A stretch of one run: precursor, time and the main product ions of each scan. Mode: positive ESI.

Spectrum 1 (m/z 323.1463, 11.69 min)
**Major** 281.076 / 323.147
**Moderate** 229.082 / 241.048 / 261.894 / 271.096 / 282.087 / 297.117 / 311.132
**Minor** 116.059 / 169.065 / 233.894 / 252.088 / 321.173

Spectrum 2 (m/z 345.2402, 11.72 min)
**Major** 81.030 / 125.058 / 243.169 / 245.077 / 345.237
**Moderate** 133.109 / 148.082 / 163.150 / 188.069 / 191.021 / 260.009 / 261.179 / 325.320 / 343.179

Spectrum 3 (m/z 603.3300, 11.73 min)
**Major** 243.174 / 345.243 / 349.142
**Moderate** 81.032 / 81.071 / 262.189 / 278.104 / 280.130 / 346.240 / 350.133 / 360.333 / 475.381 / 600.537 / 601.477

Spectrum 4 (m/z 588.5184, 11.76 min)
**Major** 81.030 / 95.085 / 243.180 / 244.176 / 264.265 / 282.277 / 300.291 / 345.245 / 570.511 / 571.510 / 588.513
**Moderate** 125.062 / 259.096 / 261.183

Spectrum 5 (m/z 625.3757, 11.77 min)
**Major** 625.374
**Moderate** 137.056 / 265.945 / 340.365 / 345.243 / 393.991 / 622.027 / 623.296 / 623.385
**Minor** 105.069 / 181.088 / 259.154 / 381.201 / 383.245

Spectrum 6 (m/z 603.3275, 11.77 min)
**Major** 345.242 / 349.147
**Moderate** 175.111 / 238.992 / 242.849 / 243.171 / 259.096 / 281.091 / 291.124 / 346.240 / 347.247 / 483.809 / 601.302 / 601.515

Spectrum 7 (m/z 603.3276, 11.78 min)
**Major** 345.240 / 346.245 / 349.140
**Moderate** 81.032 / 125.056 / 183.097 / 207.189 / 243.071 / 243.171 / 244.170 / 283.114 / 350.142 / 544.474
**Minor** 197.080

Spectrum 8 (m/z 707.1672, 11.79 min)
**Major** 707.167
**Moderate** 577.519 / 578.515
**Minor** 149.047 / 194.993 / 201.120 / 269.130 / 285.816 / 295.147 / 345.243 / 372.111 / 385.192 / 602.174 / 705.476

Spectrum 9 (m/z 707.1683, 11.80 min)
**Major** 707.168
**Minor** 218.014 / 251.070 / 253.100 / 276.265 / 355.069 / 361.032 / 371.101 / 467.397 / 577.520 / 578.519 / 703.477 / 704.551 / 705.526

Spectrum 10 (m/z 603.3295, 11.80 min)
**Major** 345.240 / 349.142
**Moderate** 81.032 / 109.098 / 125.056 / 183.103 / 243.170 / 244.174 / 245.116 / 297.127 / 346.244 / 350.143 / 440.251 / 601.491

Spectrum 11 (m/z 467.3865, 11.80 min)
**Major** 467.390
**Moderate** 107.083 / 123.040 / 127.026 / 173.059 / 189.054 / 200.045 / 219.099 / 255.121 / 377.208 / 395.241 / 407.212 / 465.225 / 465.355

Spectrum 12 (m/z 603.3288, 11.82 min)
**Major** 81.032 / 125.058 / 243.169 / 345.245 / 349.146
**Moderate** 197.069 / 271.158 / 350.140 / 361.286 / 421.118 / 561.293 / 601.293 / 601.399 / 601.461

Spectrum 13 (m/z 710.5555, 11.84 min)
**Major** 276.271 / 707.182 / 708.172 / 710.561
**Moderate** 121.101 / 155.013 / 235.165 / 346.246 / 387.195 / 456.334 / 530.495 / 532.518 / 587.491 / 694.534

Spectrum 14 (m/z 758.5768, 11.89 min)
**Major** 550.525 / 568.528 / 569.535
**Moderate** 244.226 / 306.317 / 307.316 / 324.328 / 335.154 / 551.520 / 582.544 / 740.570 / 758.587
**Minor** 570.512 / 598.540

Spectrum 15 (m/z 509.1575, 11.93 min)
**Major** 251.067 / 281.076
**Moderate** 256.264 / 265.086 / 507.181 / 507.284
**Minor** 85.066 / 159.067 / 197.088 / 243.043 / 269.086 / 283.263 / 506.321 / 507.392

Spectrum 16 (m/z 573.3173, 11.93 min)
**Major** 243.172 / 345.241
**Moderate** 81.031 / 125.057 / 181.086 / 183.100 / 237.114 / 346.243 / 349.146 / 571.294
**Minor** 107.087 / 251.053 / 343.228 / 344.228

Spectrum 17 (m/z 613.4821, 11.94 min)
**Major** 613.486
**Moderate** 123.116 / 135.121 / 147.115 / 159.115 / 173.130 / 261.221 / 295.154 / 333.254 / 335.254 / 553.392 / 595.462 / 611.300 / 611.497

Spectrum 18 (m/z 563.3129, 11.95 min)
**Major** 310.309 / 334.117 / 403.188 / 563.313
**Moderate** 277.140 / 277.197 / 283.301 / 335.122 / 336.811 / 404.184 / 560.262 / 560.529 / 561.355 / 561.393

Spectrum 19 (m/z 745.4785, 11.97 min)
**Major** 148.997 / 619.471 / 745.485
**Moderate** 121.101 / 131.083 / 223.091 / 306.282 / 308.296 / 309.298 / 573.480 / 575.511 / 724.614 / 727.209 / 743.508

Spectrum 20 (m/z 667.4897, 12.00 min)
**Major** 345.242 / 346.243
**Moderate** 81.029 / 123.042 / 125.056 / 137.058 / 243.173 / 264.987 / 311.137 / 349.145 / 437.191
**Minor** 133.104 / 153.020 / 343.168

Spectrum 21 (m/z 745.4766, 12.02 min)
**Major** 306.282 / 745.485
**Moderate** 83.081 / 148.996 / 149.134 / 184.898 / 281.076 / 282.155 / 308.293 / 619.465 / 620.458 / 621.480 / 743.388 / 743.463

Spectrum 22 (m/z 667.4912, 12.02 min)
**Major** 345.238
**Moderate** 81.030 / 203.180 / 243.177 / 244.180 / 327.158 / 340.175 / 346.248 / 349.137 / 441.300
**Minor** 151.072 / 163.141 / 223.085 / 546.416

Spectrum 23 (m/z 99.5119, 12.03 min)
**Major** 97.009
**Moderate** 79.995 / 80.051 / 88.001 / 89.001 / 98.007

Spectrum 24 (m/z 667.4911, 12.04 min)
**Major** 243.172 / 345.241
**Moderate** 81.028 / 137.054 / 138.053 / 183.097 / 311.291 / 327.160 / 346.250 / 349.146 / 352.304 / 375.330 / 527.269 / 613.514

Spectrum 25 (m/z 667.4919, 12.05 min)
**Major** 345.242
**Moderate** 81.031 / 115.082 / 125.056 / 183.104 / 243.173 / 309.167 / 339.116 / 346.245 / 349.139
**Minor** 129.056 / 213.942 / 337.161 / 345.164

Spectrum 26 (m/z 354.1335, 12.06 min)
**Major** 354.130
**Moderate** 163.075 / 236.136 / 284.050 / 285.060 / 296.051 / 309.128 / 324.088 / 338.098 / 352.170
**Minor** 193.119 / 223.088 / 280.061 / 300.085

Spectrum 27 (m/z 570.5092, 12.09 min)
**Major** 243.172 / 345.238 / 570.515
**Moderate** 121.100 / 125.056 / 245.231 / 289.113 / 298.274 / 346.250 / 534.495 / 552.506 / 553.474 / 554.495 / 568.567

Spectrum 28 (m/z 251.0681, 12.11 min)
**Major** 251.068
**Moderate** 80.951
**Minor** 108.034 / 109.080 / 109.101 / 191.959 / 239.074 / 249.178

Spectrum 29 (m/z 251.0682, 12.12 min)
**Major** 251.069
**Moderate** 191.997 / 193.083 / 193.109 / 193.131 / 194.093 / 201.104 / 245.069
**Minor** 196.071 / 215.847

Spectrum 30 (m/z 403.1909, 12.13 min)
**Major** 403.186
**Moderate** 75.048 / 80.948 / 123.039 / 159.121 / 163.075 / 164.083 / 213.053 / 243.066 / 268.005 / 311.303 / 327.795 / 335.127 / 401.177

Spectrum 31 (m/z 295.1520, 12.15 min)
**Major** 295.154
**Moderate** 141.067 / 147.045 / 166.091 / 210.093 / 213.048 / 221.116 / 223.099 / 237.111 / 251.984 / 252.074 / 257.065 / 269.118 / 293.136

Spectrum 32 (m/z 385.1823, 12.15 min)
**Major** 237.107 / 255.122 / 345.243 / 383.176 / 383.212 / 385.182
**Moderate** 111.105 / 121.066 / 211.096 / 211.991 / 223.091 / 299.047 / 345.159 / 383.135

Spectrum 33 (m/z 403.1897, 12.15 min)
**Major** 80.949 / 101.058 / 115.079 / 137.056 / 213.054 / 259.164 / 271.153 / 334.121 / 335.124 / 336.121 / 365.200 / 403.190
**Moderate** 199.983 / 269.112

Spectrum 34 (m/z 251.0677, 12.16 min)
**Major** 251.068
**Moderate** 80.947 / 193.090 / 195.059 / 195.091 / 203.172 / 205.120 / 233.146 / 249.107
**Minor** 90.973 / 137.053 / 178.088 / 191.069 / 193.122

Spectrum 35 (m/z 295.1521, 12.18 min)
**Major** 213.055 / 295.153
**Moderate** 123.042 / 153.867 / 183.067 / 193.106 / 216.871 / 225.108 / 235.129 / 237.113 / 238.110 / 252.075 / 265.061 / 293.138

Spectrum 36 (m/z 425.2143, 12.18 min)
**Major** 423.212 / 425.215
**Moderate** 113.134 / 131.002 / 137.058 / 150.103 / 179.108 / 179.816 / 181.084 / 195.094 / 201.131 / 219.137 / 295.153 / 308.155

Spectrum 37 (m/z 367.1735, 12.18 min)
**Major** 123.040 / 137.062 / 237.110 / 365.158 / 365.210 / 367.171
**Moderate** 97.038 / 179.106 / 201.124 / 247.129 / 247.243 / 258.075 / 349.154 / 349.342

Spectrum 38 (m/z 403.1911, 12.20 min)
**Major** 80.949 / 334.119 / 335.126 / 403.188
**Moderate** 113.058 / 197.920 / 203.074 / 237.115 / 255.116 / 297.140 / 311.172 / 327.120 / 361.241 / 401.215

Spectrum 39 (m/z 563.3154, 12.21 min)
**Major** 403.188 / 563.317
**Moderate** 142.939 / 246.970 / 282.284 / 284.309 / 310.312 / 404.190 / 560.469 / 560.530 / 561.133 / 561.330
**Minor** 253.131 / 283.304

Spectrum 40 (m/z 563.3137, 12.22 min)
**Major** 403.188 / 563.316
**Moderate** 404.190
**Minor** 111.122 / 135.115 / 265.146 / 310.307 / 331.186 / 371.178 / 472.142 / 479.751 / 525.303 / 560.528 / 561.304

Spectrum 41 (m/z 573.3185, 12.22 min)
**Major** 125.057 / 243.171 / 345.243
**Moderate** 81.029 / 123.039 / 244.178 / 255.123 / 344.405 / 346.248 / 349.136 / 571.468 / 573.318
**Minor** 81.068 / 571.274

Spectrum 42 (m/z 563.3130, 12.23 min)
**Major** 403.187 / 563.314
**Moderate** 404.195
**Minor** 123.041 / 229.084 / 282.282 / 310.310 / 436.183 / 507.233 / 525.294 / 560.295 / 560.472 / 560.532 / 561.410

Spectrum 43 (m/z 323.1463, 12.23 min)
**Major** 281.079 / 323.148
**Moderate** 213.051 / 241.048 / 271.099 / 282.081 / 297.107
**Minor** 111.121 / 128.064 / 159.083 / 239.075 / 299.090 / 311.129 / 321.169

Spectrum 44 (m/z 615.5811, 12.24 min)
**Major** 615.583
**Moderate** 123.042 / 405.083
**Minor** 115.075 / 195.099 / 197.076 / 295.162 / 358.210 / 431.394 / 441.219 / 471.434 / 523.258 / 592.934 / 612.598

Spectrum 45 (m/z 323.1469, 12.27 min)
**Major** 281.079 / 323.147
**Moderate** 241.050 / 261.900 / 282.084 / 299.093 / 321.164
**Minor** 168.058 / 189.055 / 211.090 / 243.103 / 282.112 / 285.110 / 311.133

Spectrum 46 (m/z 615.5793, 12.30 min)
**Major** 615.583
**Moderate** 613.305
**Minor** 145.097 / 161.139 / 181.082 / 251.202 / 251.224 / 253.096 / 287.073 / 291.230 / 332.037 / 349.196 / 503.431 / 529.420

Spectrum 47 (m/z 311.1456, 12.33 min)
**Major** 257.079 / 309.127 / 311.143
**Moderate** 84.092 / 109.026 / 131.088 / 138.075 / 158.012 / 163.070 / 191.059 / 215.033 / 215.072 / 243.057 / 257.114

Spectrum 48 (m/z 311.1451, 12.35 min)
**Major** 257.080 / 311.148
**Moderate** 123.035 / 137.056 / 181.084 / 183.084 / 185.064 / 215.070 / 237.121 / 243.065 / 258.087 / 288.079 / 309.134 / 309.179

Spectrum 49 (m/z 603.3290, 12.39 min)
**Major** 345.242 / 601.525
**Moderate** 125.057 / 243.174 / 349.140
**Minor** 163.146 / 179.068 / 191.025 / 253.110 / 291.120 / 329.163 / 346.164 / 346.242 / 351.237

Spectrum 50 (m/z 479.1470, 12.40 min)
**Major** 251.067
**Moderate** 226.214 / 243.242 / 252.074 / 269.080 / 299.305 / 477.243
**Minor** 197.085 / 223.092 / 249.113 / 281.292 / 282.278 / 310.159 / 477.377

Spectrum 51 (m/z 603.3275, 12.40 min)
**Major** 601.525
**Moderate** 243.174 / 310.323 / 345.240 / 349.145
**Minor** 152.989 / 191.061 / 229.094 / 234.004 / 244.176 / 346.241 / 369.184 / 375.137 / 395.203

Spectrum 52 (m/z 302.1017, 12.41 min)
**Major** 287.080 / 302.104
**Moderate** 80.948 / 135.078 / 153.068 / 161.135 / 176.042 / 213.049 / 244.058 / 245.116 / 258.078 / 266.301 / 272.061 / 286.073

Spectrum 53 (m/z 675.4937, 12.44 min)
**Major** 675.501
**Moderate** 156.075 / 229.083 / 234.994 / 309.186 / 311.146 / 343.170 / 349.144 / 363.230 / 435.283 / 588.453 / 643.561 / 673.238 / 673.512

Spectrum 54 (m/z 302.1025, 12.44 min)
**Major** 272.057 / 287.082 / 302.102
**Moderate** 93.071 / 107.083 / 125.972 / 135.077 / 215.069 / 241.070 / 244.063 / 245.116 / 258.079 / 284.291 / 288.089

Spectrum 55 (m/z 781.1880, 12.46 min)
**Major** 781.190
**Minor** 279.157 / 299.053 / 300.059 / 356.065 / 357.080 / 359.028 / 371.104 / 372.115 / 491.360 / 693.998 / 697.280 / 713.301 / 777.499

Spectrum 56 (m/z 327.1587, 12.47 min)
**Major** 327.161
**Moderate** 239.069 / 241.049 / 259.098 / 271.096 / 285.110 / 297.111
**Minor** 183.081 / 203.036 / 211.074 / 213.054 / 253.090 / 255.065 / 311.128

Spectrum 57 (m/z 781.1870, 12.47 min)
**Major** 781.187
**Minor** 81.070 / 133.101 / 295.119 / 299.061 / 300.059 / 356.070 / 373.102 / 430.105 / 447.120 / 712.307 / 714.319 / 779.424 / 779.484

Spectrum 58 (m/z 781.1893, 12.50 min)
**Major** 781.184
**Moderate** 123.039 / 191.175 / 197.078 / 697.275 / 712.310 / 713.309
**Minor** 239.087 / 299.069 / 380.179 / 758.862 / 777.595 / 779.414 / 779.571

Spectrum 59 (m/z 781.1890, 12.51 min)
**Major** 781.186
**Moderate** 197.083 / 371.106 / 698.289 / 712.308 / 713.312
**Minor** 181.082 / 227.036 / 367.175 / 372.973 / 461.214 / 465.304 / 653.468 / 779.422

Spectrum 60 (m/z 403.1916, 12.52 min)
**Major** 334.117 / 335.122 / 401.182 / 403.192
**Moderate** 85.070 / 115.076 / 161.136 / 260.171 / 329.163 / 343.230 / 346.170 / 373.091 / 401.115 / 401.224

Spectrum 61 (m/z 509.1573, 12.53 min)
**Major** 251.067 / 281.078 / 507.178
**Moderate** 117.055 / 121.103 / 123.043 / 235.130 / 252.070 / 265.081 / 269.083 / 299.089 / 300.093 / 507.286 / 507.365

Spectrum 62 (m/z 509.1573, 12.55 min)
**Major** 265.092 / 281.078 / 282.083 / 507.176
**Moderate** 139.043 / 209.075 / 251.074 / 253.108 / 267.096 / 269.068 / 299.083 / 394.210 / 507.242 / 507.273

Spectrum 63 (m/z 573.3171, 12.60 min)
**Major** 243.173 / 345.243 / 349.142
**Moderate** 81.030 / 121.103 / 125.057 / 237.116 / 253.108 / 329.155 / 346.241 / 570.320 / 571.278
**Minor** 123.033 / 291.212

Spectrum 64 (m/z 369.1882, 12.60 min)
**Major** 123.041 / 367.171 / 367.194 / 369.187
**Moderate** 121.060 / 153.095 / 156.983 / 167.069 / 170.059 / 176.068 / 207.134 / 238.117 / 328.978 / 340.126

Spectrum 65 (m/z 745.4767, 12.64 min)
**Major** 745.473
**Moderate** 148.999 / 197.083 / 437.223 / 443.266 / 465.232 / 467.254 / 489.239 / 615.497 / 623.520 / 743.386 / 743.461 / 743.515 / 743.650

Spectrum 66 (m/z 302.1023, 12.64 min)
**Major** 258.073 / 287.079 / 302.104
**Moderate** 97.096 / 107.087 / 147.046 / 175.033 / 176.040 / 179.108 / 181.128 / 269.143 / 284.294 / 286.070 / 288.073

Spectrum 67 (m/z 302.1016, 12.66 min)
**Major** 302.106
**Moderate** 136.038 / 175.040 / 176.965 / 213.057 / 243.169 / 244.064 / 258.078 / 272.048 / 274.115 / 279.964 / 286.063 / 287.084 / 288.084

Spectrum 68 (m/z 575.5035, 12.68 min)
**Major** 81.031 / 243.176 / 345.238 / 346.248 / 349.140 / 575.502
**Moderate** 125.057 / 181.081 / 244.181 / 251.063 / 252.965 / 350.134 / 572.485 / 573.493

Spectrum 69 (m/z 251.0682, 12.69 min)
**Major** 251.069
**Moderate** 96.041 / 97.063 / 144.986 / 156.992 / 159.114 / 189.164 / 193.086 / 196.076 / 218.076
**Minor** 123.076 / 165.054 / 184.891 / 195.058

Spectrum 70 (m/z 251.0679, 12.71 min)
**Major** 251.070
**Moderate** 193.085
**Minor** 80.946 / 82.946 / 97.071 / 116.961 / 116.975 / 123.081 / 154.960 / 171.975 / 205.112

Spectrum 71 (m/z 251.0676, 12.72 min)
**Major** 251.067
**Moderate** 137.055 / 149.059 / 193.066 / 195.070 / 197.070 / 242.907
**Minor** 116.970 / 120.085 / 123.110 / 179.075 / 195.101 / 202.066 / 235.141

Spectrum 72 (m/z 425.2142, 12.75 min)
**Major** 123.042 / 235.131 / 423.196 / 423.231 / 425.219
**Moderate** 124.047 / 165.094 / 179.069 / 181.080 / 187.052 / 221.103 / 223.092 / 255.118 / 295.172

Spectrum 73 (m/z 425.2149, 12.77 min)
**Major** 123.042 / 423.197 / 425.214
**Moderate** 191.105 / 223.142 / 237.113 / 255.124 / 279.124 / 295.162 / 365.197 / 384.968 / 422.404 / 423.229 / 423.317

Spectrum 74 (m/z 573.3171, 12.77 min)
**Major** 345.240
**Moderate** 81.030 / 123.041 / 125.057 / 197.075 / 243.174 / 346.244 / 349.148 / 571.275 / 571.311
**Minor** 121.063 / 161.138 / 251.069 / 570.284

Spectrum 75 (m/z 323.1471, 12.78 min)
**Major** 323.145
**Moderate** 239.070 / 241.049 / 261.894 / 265.120 / 281.079 / 297.111
**Minor** 183.081 / 213.058 / 217.048 / 227.071 / 253.086 / 271.104 / 311.125

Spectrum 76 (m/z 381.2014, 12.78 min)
**Major** 257.082 / 313.141 / 381.197
**Moderate** 123.041 / 137.055 / 201.055 / 271.093 / 272.093 / 313.093 / 379.179
**Minor** 193.772 / 216.038 / 295.168 / 339.165

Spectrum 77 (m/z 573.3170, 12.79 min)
**Major** 81.030 / 125.060 / 243.171 / 345.240 / 346.242 / 349.146
**Moderate** 133.099 / 165.064 / 237.106 / 244.173 / 267.125 / 313.167 / 570.341 / 571.288

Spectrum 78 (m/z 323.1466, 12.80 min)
**Major** 281.081 / 323.148
**Moderate** 183.081 / 209.080 / 211.074 / 239.072 / 243.062 / 253.089 / 321.158
**Minor** 213.090 / 241.049 / 255.066 / 282.082 / 297.111

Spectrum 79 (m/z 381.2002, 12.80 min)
**Major** 313.144 / 381.200
**Moderate** 123.041 / 137.061 / 215.031 / 258.082 / 271.097 / 314.148 / 379.182 / 379.240
**Minor** 179.068 / 187.041 / 209.080 / 379.129

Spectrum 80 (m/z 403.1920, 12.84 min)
**Major** 401.207 / 403.190
**Moderate** 80.947 / 81.033 / 97.064 / 115.016 / 171.077 / 229.088 / 253.109 / 271.126 / 334.131 / 335.155 / 335.839 / 401.300

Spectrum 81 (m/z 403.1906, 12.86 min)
**Major** 80.949 / 335.123 / 401.184 / 403.192
**Moderate** 178.094 / 213.112 / 253.107 / 257.107 / 277.052 / 292.974 / 334.122 / 345.232 / 401.072 / 401.294

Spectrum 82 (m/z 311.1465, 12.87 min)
**Major** 311.142
**Moderate** 93.032 / 113.057 / 167.083 / 189.061 / 200.043 / 213.069 / 215.036 / 237.117 / 243.061 / 244.107 / 257.075 / 309.131 / 309.166

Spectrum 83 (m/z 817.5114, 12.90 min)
**Major** 591.493 / 817.519
**Moderate** 116.069 / 135.075 / 187.039 / 313.285 / 350.300 / 353.269 / 465.237 / 587.530 / 592.503 / 745.471 / 814.455 / 815.514

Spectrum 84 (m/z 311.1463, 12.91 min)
**Major** 243.066 / 311.142
**Moderate** 101.062 / 137.055 / 179.064 / 181.085 / 185.054 / 189.057 / 211.088 / 237.110 / 244.071 / 296.111 / 309.132 / 309.165

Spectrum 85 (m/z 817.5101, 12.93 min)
**Major** 591.495 / 817.515
**Moderate** 123.041 / 181.086 / 353.269 / 444.264 / 587.551 / 589.471 / 592.496 / 745.478 / 815.612
**Minor** 256.983 / 355.272 / 557.483

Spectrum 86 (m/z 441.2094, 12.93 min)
**Major** 439.203 / 441.209
**Moderate** 121.061 / 122.040 / 123.043 / 163.074 / 169.084 / 181.086 / 192.105 / 193.082 / 197.076 / 229.085 / 251.123 / 291.152

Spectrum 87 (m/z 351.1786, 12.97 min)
**Major** 349.142
**Moderate** 123.087 / 193.086 / 291.156 / 291.193 / 349.204 / 349.270
**Minor** 123.045 / 205.155 / 284.052 / 293.148 / 296.682 / 324.078 / 336.158

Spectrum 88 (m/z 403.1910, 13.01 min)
**Major** 124.044 / 137.055 / 271.111 / 334.116 / 335.130 / 343.223 / 401.172 / 401.196 / 401.280
**Moderate** 80.943 / 199.061 / 339.171 / 347.172 / 360.804

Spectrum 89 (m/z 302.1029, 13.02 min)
**Major** 302.100
**Moderate** 95.046 / 130.091 / 152.066 / 201.044 / 243.049 / 243.097 / 244.060 / 245.114 / 258.079 / 259.076 / 272.061 / 286.067 / 287.074

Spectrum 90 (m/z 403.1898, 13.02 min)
**Major** 335.127 / 403.190
**Moderate** 80.947 / 123.041 / 137.055 / 151.153 / 175.073 / 199.075 / 223.100 / 253.101 / 319.191 / 385.200 / 401.179 / 401.219

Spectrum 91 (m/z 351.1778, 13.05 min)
**Major** 349.138 / 349.194 / 351.175
**Moderate** 123.041 / 124.034 / 139.037 / 139.073 / 153.126 / 179.065 / 211.098 / 284.054 / 306.073 / 324.087 / 349.246

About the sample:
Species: Citrus sinensis
MS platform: maXis 4G
Preparation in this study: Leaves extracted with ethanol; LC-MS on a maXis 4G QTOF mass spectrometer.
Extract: ethanol
Material: leaf
Method: maXis 4G LC-MS
Title: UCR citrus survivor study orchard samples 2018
